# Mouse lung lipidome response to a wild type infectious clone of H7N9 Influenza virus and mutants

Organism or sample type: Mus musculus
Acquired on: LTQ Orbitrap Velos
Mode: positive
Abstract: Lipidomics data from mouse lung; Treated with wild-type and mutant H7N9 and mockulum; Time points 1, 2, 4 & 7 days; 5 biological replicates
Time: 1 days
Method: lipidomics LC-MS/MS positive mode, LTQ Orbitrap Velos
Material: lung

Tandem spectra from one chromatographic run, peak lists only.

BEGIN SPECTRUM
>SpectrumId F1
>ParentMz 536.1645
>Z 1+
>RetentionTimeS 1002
'147.0656' '49', '149.0448' '623', '167.0553' '117', '221.0840' '121', '223.0632' '85', '225.0426' '49'
'239.0945' '63', '281.0510' '776', '299.0616' '999', '326.9655' '70', '341.0177' '116', '344.9761' '296'
'355.0687' '32', '359.0283' '155', '415.0365' '366'
END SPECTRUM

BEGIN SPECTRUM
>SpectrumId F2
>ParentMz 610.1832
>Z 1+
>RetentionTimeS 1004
'149.0448' '175', '167.0553' '38', '184.0731' '115', '221.0842' '273', '239.0946' '140', '266.9990' '50'
'281.0510' '167', '285.0094' '307', '299.0616' '205', '344.9760' '46', '355.0695' '999', '400.9844' '116'
'415.0362' '100', '418.9948' '78', '425.3255' '37'
END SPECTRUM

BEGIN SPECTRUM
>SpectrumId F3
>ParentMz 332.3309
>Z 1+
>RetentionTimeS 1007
'113.1193' '102', '119.0435' '777', '123.1481' '46', '169.1734' '150', '174.9196' '42', '185.1260' '139'
'186.1466' '133', '188.0952' '55', '199.0232' '40', '212.2233' '712', '213.2337' '75', '223.0422' '64'
'227.1093' '74', '240.2096' '200', '253.0493' '44', '254.0086' '78', '255.1479' '69', '256.0355' '71'
'257.2662' '48', '258.2437' '156', '269.0938' '355', '272.2067' '61', '275.0753' '60', '276.1375' '71'
'277.3120' '89', '281.2410' '41', '285.9345' '64', '287.1154' '999', '288.2128' '76', '290.2676' '359'
'290.8690' '139', '296.2159' '165', '297.0948' '42', '300.2960' '49', '314.1600' '512', '315.2071' '531'
END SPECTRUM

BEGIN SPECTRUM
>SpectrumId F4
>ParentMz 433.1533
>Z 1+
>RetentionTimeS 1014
'127.0827' '36', '208.9643' '63', '210.9737' '105', '215.1902' '45', '223.1692' '43', '227.0457' '43'
'245.0773' '72', '269.1081' '49', '271.2297' '101', '275.1615' '113', '279.0963' '125', '289.2427' '104'
'293.2610' '39', '313.3492' '31', '318.9445' '106', '320.9715' '999', '321.9767' '52', '322.9571' '589'
'323.9296' '37', '335.1974' '789', '345.1265' '43', '370.3054' '52', '375.2428' '33', '377.2001' '776'
'378.0602' '38', '387.3269' '69', '388.4453' '75', '414.6511' '66', '415.3456' '190'
END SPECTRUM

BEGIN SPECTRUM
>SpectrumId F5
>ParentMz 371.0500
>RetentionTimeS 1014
'116.9680' '149', '195.0358' '999', '268.9496' '83', '310.9967' '100', '329.0072' '114', '353.0437' '40'
'371.0547' '56'
END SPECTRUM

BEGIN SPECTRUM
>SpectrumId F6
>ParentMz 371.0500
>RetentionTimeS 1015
'111.0471' '71', '129.0181' '274', '147.0470' '207', '161.0934' '32', '195.0167' '223', '237.1281' '36'
'241.1260' '208', '259.1717' '796', '268.2274' '42', '281.2317' '35', '295.0144' '117', '299.2354' '33'
'308.2314' '31', '311.0792' '158', '313.1431' '42', '325.1748' '45', '326.3274' '85', '329.0186' '999'
'330.0028' '90', '353.1761' '345', '354.2564' '55', '355.0775' '700'
END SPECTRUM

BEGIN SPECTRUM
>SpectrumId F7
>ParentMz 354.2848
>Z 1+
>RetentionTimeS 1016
'103.0629' '999', '175.0596' '669', '266.9948' '33', '309.2304' '78', '336.2924' '97', '337.2189' '378'
END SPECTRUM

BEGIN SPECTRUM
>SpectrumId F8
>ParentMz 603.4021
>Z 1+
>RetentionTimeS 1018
'319.3237' '31', '518.3083' '258', '529.5199' '30', '544.5164' '36', '545.3975' '999', '558.4843' '30'
'585.4530' '70', '586.4718' '33'
END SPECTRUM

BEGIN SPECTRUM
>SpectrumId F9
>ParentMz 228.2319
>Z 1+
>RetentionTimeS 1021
'110.0241' '34', '113.0694' '42', '128.1240' '73', '130.0584' '40', '135.0972' '41', '136.1398' '67'
'149.0339' '38', '152.1602' '39', '167.9581' '197', '175.1533' '52', '182.0814' '37', '183.1364' '38'
'186.1836' '76', '192.1993' '136', '195.1620' '35', '196.1032' '35', '200.0494' '72', '210.1084' '999'
'211.0883' '343', '223.1177' '38'
END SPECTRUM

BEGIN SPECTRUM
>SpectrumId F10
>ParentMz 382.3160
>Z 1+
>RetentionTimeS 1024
'103.0480' '999', '175.1318' '391', '322.1723' '43', '323.3389' '32', '337.1206' '303', '338.1626' '34'
'364.4236' '136', '365.3270' '70'
END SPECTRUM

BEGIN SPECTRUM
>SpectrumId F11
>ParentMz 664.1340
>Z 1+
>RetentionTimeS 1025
'169.1028' '75', '184.0489' '111', '355.3388' '113', '383.2536' '78', '447.2685' '136', '465.2801' '135'
'476.3266' '81', '479.4836' '491', '497.5160' '79', '503.4596' '93', '518.4811' '146', '521.4333' '239'
'534.4860' '159', '549.1122' '77', '551.5545' '108', '552.4321' '107', '559.3676' '116', '564.6056' '88'
'565.5276' '128', '585.8090' '92', '588.5406' '76', '601.5362' '75', '603.4446' '81', '604.5743' '121'
'606.4452' '134', '607.5378' '546', '608.4767' '926', '618.7265' '466', '619.4916' '362', '620.7680' '76'
'621.4721' '999', '622.6575' '168', '628.4932' '91', '645.8446' '413', '646.5465' '784', '647.4868' '999'
END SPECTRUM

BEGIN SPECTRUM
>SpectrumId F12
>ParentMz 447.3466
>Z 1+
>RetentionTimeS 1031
'99.0821' '159', '141.0577' '699', '148.9559' '32', '167.0960' '41', '183.1102' '57', '289.0629' '999'
'307.2045' '390', '384.1798' '86', '388.3093' '32', '389.2335' '55', '402.3554' '98', '411.3080' '37'
'429.2737' '136', '430.3486' '132', '431.1016' '798'
END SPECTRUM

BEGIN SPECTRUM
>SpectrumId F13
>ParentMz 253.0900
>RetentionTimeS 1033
'59.0675' '218', '99.0818' '31', '115.0679' '46', '123.1416' '67', '135.0602' '35', '137.1128' '42'
'139.1638' '79', '141.1421' '35', '143.0215' '32', '155.1320' '41', '169.0989' '125', '177.0354' '65'
'183.1840' '64', '193.0892' '131', '195.0527' '255', '196.0805' '40', '197.1280' '119', '207.1607' '167'
'209.1554' '63', '210.9661' '749', '217.1125' '299', '235.1476' '999', '236.2838' '63'
END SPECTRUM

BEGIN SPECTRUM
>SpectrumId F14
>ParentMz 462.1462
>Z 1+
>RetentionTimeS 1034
'381.2983' '33', '399.2746' '66', '402.3653' '38', '417.1671' '102', '434.2480' '98', '443.5075' '48'
'444.3224' '136', '445.1417' '999'
END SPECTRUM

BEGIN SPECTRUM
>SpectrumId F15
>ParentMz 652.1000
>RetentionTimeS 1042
'170.9616' '119', '341.2517' '45', '467.4323' '147', '633.6455' '51', '634.9564' '999'
END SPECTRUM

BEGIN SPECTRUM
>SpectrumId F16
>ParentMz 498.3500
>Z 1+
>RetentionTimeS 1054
'104.1071' '509', '105.1104' '164', '184.0733' '999', '185.0770' '389', '186.0776' '309', '480.3355' '117'
'498.3458' '214'
END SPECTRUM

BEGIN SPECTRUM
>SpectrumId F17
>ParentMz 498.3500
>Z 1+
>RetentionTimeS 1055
'104.0966' '78', '105.1397' '32', '184.0360' '262', '185.0364' '112', '186.0424' '68', '478.4169' '41'
'479.4157' '399', '480.3987' '999'
END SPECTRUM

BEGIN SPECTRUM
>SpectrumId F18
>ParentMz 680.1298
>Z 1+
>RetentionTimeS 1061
'184.0576' '114', '287.1425' '80', '341.2628' '106', '342.7816' '54', '435.1245' '48', '445.3240' '46'
'464.7017' '88', '477.5626' '160', '478.4339' '39', '481.4174' '98', '495.2885' '392', '496.5079' '99'
'497.5285' '51', '505.2927' '48', '518.3516' '864', '522.4853' '101', '534.3151' '43', '577.4136' '77'
'580.5006' '48', '581.9636' '49', '586.3121' '39', '594.2850' '64', '599.4004' '45', '604.2560' '238'
'610.7100' '41', '617.4270' '110', '620.2319' '145', '624.5060' '43', '635.5355' '118', '636.3904' '83'
'644.1629' '91', '645.0208' '56', '648.4606' '112', '662.3194' '999', '663.4116' '191', '664.0594' '43'
END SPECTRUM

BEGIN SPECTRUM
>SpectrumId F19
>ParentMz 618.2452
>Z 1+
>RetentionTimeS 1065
'102.0913' '92', '104.1070' '992', '124.0732' '59', '146.9816' '90', '166.9404' '82', '184.0732' '107'
'185.0977' '150', '206.0547' '110', '226.0137' '999', '242.9115' '47', '260.0660' '46', '284.9225' '49'
'288.9775' '397', '289.9846' '63', '305.9803' '778', '313.2735' '55', '346.0112' '151', '457.2321' '380'
'478.3283' '612', '516.3052' '51', '600.2330' '41', '618.2458' '848'
END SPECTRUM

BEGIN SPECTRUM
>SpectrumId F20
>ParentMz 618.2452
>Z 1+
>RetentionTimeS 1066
'184.1573' '42', '225.9888' '932', '226.8239' '30', '289.0341' '97', '305.9593' '320', '344.0904' '67'
'346.1102' '101', '457.3560' '36', '478.3842' '999', '479.2907' '32', '516.4243' '91', '541.1926' '36'
'555.3038' '53', '558.4022' '81', '559.3065' '51', '573.4744' '89', '574.4901' '327', '582.2967' '49'
'588.3929' '31', '600.2642' '682', '601.4635' '156'
END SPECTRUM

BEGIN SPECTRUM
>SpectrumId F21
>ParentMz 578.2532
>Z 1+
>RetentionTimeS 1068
'267.8344' '36', '294.0568' '45', '321.9455' '579', '323.9437' '31', '488.2101' '131', '518.3910' '44'
'560.2153' '999', '561.2180' '36', '569.9213' '33'
END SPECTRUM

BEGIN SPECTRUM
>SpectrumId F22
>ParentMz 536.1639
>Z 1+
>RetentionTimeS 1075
'104.1069' '60', '147.0656' '56', '149.0447' '705', '167.0552' '137', '184.0731' '67', '221.0840' '143'
'223.0632' '75', '225.0429' '87', '239.0946' '77', '281.0510' '851', '299.0616' '999', '326.9654' '106'
'341.0173' '84', '344.9757' '359', '359.0282' '139', '415.0364' '180'
END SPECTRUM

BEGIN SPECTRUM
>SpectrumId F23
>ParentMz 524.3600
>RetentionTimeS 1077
'184.0184' '999', '184.9702' '197', '186.0065' '128', '339.2927' '50', '461.2720' '49', '478.4685' '62'
'479.3675' '62', '496.3160' '74', '505.3810' '77', '506.3587' '641', '507.3234' '45'
END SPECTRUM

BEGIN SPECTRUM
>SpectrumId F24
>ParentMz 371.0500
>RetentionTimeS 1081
'116.9681' '145', '195.0359' '999', '268.9499' '75', '310.9969' '96', '329.0074' '107', '353.0438' '38'
'371.0547' '54'
END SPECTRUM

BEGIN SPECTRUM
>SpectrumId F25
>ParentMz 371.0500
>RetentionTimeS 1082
'129.0040' '162', '146.9874' '138', '194.9990' '245', '241.1578' '143', '259.1432' '556', '268.3129' '54'
'295.0571' '84', '311.1773' '108', '313.1664' '32', '325.2643' '39', '326.1445' '103', '329.0274' '999'
'329.9845' '43', '353.0379' '353', '354.2399' '52', '355.0872' '592'
END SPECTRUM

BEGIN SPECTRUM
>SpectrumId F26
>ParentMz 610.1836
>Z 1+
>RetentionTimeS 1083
'149.0447' '148', '184.0730' '93', '221.0838' '262', '239.0946' '119', '266.9986' '46', '281.0508' '145'
'285.0091' '278', '299.0615' '175', '344.9755' '50', '355.0693' '999', '400.9843' '111', '415.0359' '88'
'418.9947' '66'
END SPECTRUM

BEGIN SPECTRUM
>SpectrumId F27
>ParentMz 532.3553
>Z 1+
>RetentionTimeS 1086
'391.3340' '112', '431.2037' '199', '487.3101' '999', '514.3210' '51', '515.3998' '35'
END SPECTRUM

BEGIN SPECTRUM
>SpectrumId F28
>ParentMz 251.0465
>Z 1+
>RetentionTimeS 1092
'117.0893' '200', '121.1130' '61', '123.1305' '147', '131.1172' '43', '135.1084' '40', '137.1411' '69'
'147.0957' '50', '163.1343' '79', '173.0814' '41', '175.0586' '415', '177.1708' '65', '187.1059' '68'
'191.1718' '166', '193.1754' '61', '205.2270' '150', '207.0961' '62', '208.2118' '33', '209.1517' '200'
'215.2252' '187', '223.1398' '104', '232.1917' '38', '233.1792' '999', '233.8247' '34'
END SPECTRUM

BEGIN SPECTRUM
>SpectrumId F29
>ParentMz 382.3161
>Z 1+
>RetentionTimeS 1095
'103.0103' '999', '174.9863' '539', '319.0789' '49', '335.9658' '52', '337.1117' '336', '346.3401' '31'
'364.1580' '268', '365.2364' '177'
END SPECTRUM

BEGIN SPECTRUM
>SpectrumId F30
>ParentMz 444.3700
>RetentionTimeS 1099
'109.1087' '47', '137.1021' '53', '144.9544' '475', '171.1734' '50', '181.1608' '57', '209.2462' '61'
'227.1629' '59', '238.9512' '94', '247.2209' '214', '255.1997' '127', '265.2838' '247', '269.2026' '89'
'281.3009' '72', '283.1753' '202', '290.2369' '77', '297.2573' '156', '325.3604' '59', '339.2503' '53'
'341.2883' '104', '345.3295' '49', '363.3000' '157', '367.3166' '969', '368.2686' '61', '370.2558' '56'
'373.3432' '219', '381.2708' '505', '384.3356' '145', '385.3057' '999', '386.2796' '139', '398.4381' '54'
'399.2777' '823', '402.2397' '79', '403.1442' '57', '426.3279' '313', '427.3155' '185', '429.1562' '53'
END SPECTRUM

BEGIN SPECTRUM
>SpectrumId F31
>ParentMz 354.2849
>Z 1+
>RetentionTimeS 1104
'103.0514' '999', '175.0505' '647', '267.1111' '40', '309.2990' '78', '336.3376' '145', '337.2502' '325'
END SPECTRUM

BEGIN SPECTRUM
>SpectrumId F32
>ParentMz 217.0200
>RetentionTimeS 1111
'69.0753' '47', '72.0857' '33', '120.1067' '38', '145.1398' '41', '147.0889' '121', '155.0828' '671'
'157.0215' '497', '158.0162' '129', '161.1836' '149', '171.0617' '79', '172.1733' '57', '173.0987' '390'
'175.9893' '999', '189.2427' '63', '194.0421' '40', '199.0976' '817', '200.1782' '123'
END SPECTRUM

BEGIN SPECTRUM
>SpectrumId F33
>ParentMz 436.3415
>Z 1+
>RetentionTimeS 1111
'95.0860' '45', '98.9843' '117', '100.1119' '264', '117.0099' '42', '123.0805' '45', '123.1164' '43'
'148.9899' '436', '149.0233' '79', '155.0100' '209', '165.0310' '135', '166.0341' '52', '167.0005' '999'
'183.0412' '285', '184.0452' '108', '229.0021' '509', '230.0054' '183', '260.0650' '34', '264.2688' '143'
'279.1260' '327', '282.2794' '182', '364.0632' '51', '365.0718' '41', '380.1101' '31', '391.2552' '52'
END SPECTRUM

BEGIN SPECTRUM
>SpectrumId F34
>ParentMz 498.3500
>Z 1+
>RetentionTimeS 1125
'104.1070' '492', '105.1103' '154', '124.9998' '57', '167.9796' '38', '184.0731' '999', '185.0768' '388'
'186.0775' '320', '315.2803' '37', '437.2036' '104', '480.3334' '58'
END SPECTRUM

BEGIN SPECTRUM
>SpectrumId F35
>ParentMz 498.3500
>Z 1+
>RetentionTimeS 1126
'104.0892' '47', '183.9597' '124', '185.0689' '87', '186.0492' '46', '435.2771' '125', '437.2569' '86'
'453.2596' '160', '478.4099' '66', '480.3463' '999', '481.3881' '93'
END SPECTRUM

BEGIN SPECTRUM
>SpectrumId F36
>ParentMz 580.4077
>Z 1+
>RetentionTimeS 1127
'183.9521' '706', '194.9905' '36', '278.2358' '47', '323.2256' '40', '343.3592' '46', '364.4157' '64'
'426.4171' '36', '430.4536' '39', '439.3480' '228', '463.5314' '40', '464.4856' '46', '475.3327' '47'
'481.3806' '75', '482.4383' '116', '489.1248' '85', '492.3264' '69', '498.3094' '50', '499.3447' '90'
'503.9578' '45', '505.0949' '35', '506.2344' '48', '517.4327' '239', '520.3524' '108', '521.4334' '139'
'522.4059' '509', '524.3561' '261', '525.3145' '61', '535.3935' '999', '536.3620' '56', '544.6005' '48'
'545.3324' '36', '548.2958' '40', '550.3204' '38', '562.3653' '459', '563.3827' '154', '580.4099' '134'
END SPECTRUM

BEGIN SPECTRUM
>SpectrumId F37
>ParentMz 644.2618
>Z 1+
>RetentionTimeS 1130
'226.0091' '122', '306.0138' '41', '504.3946' '168', '505.2939' '32', '581.3772' '57', '585.4000' '35'
'599.5498' '41', '600.4293' '86', '608.3653' '47', '626.2618' '999', '627.4291' '132'
END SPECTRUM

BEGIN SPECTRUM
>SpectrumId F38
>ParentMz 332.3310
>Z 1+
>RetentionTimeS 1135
'113.0550' '70', '119.0996' '85', '169.1113' '183', '177.9809' '39', '185.2162' '59', '189.1980' '45'
'199.1389' '35', '201.1829' '31', '202.2454' '75', '210.1595' '30', '220.1610' '40', '234.1500' '48'
'240.2203' '308', '246.1180' '37', '248.1922' '34', '251.1386' '38', '253.1122' '43', '254.2782' '79'
'255.1227' '73', '258.2178' '66', '269.1732' '340', '272.2455' '45', '273.2702' '67', '276.2208' '31'
'285.3391' '60', '287.1393' '999', '290.2545' '493', '291.2194' '132', '296.2405' '78', '297.2853' '118'
'314.2283' '290', '315.2118' '515', '317.3109' '36'
END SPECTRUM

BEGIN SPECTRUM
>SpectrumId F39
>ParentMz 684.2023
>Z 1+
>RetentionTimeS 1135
'104.1070' '459', '149.0448' '299', '167.0542' '51', '184.0730' '73', '221.0841' '367', '225.0428' '313'
'239.0945' '154', '266.9988' '31', '281.0513' '125', '285.0093' '207', '299.0613' '177', '324.9854' '34'
'341.0177' '652', '355.0695' '601', '359.0284' '999', '400.9838' '122', '418.9919' '46', '429.0884' '357'
'475.0031' '41', '485.2633' '663', '544.3372' '199'
END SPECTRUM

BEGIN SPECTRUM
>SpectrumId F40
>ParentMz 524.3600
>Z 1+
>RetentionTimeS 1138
'183.9970' '258', '185.0090' '91', '185.9947' '49', '463.1978' '30', '479.2160' '80', '504.3524' '42'
'505.3370' '436', '506.3634' '999'
END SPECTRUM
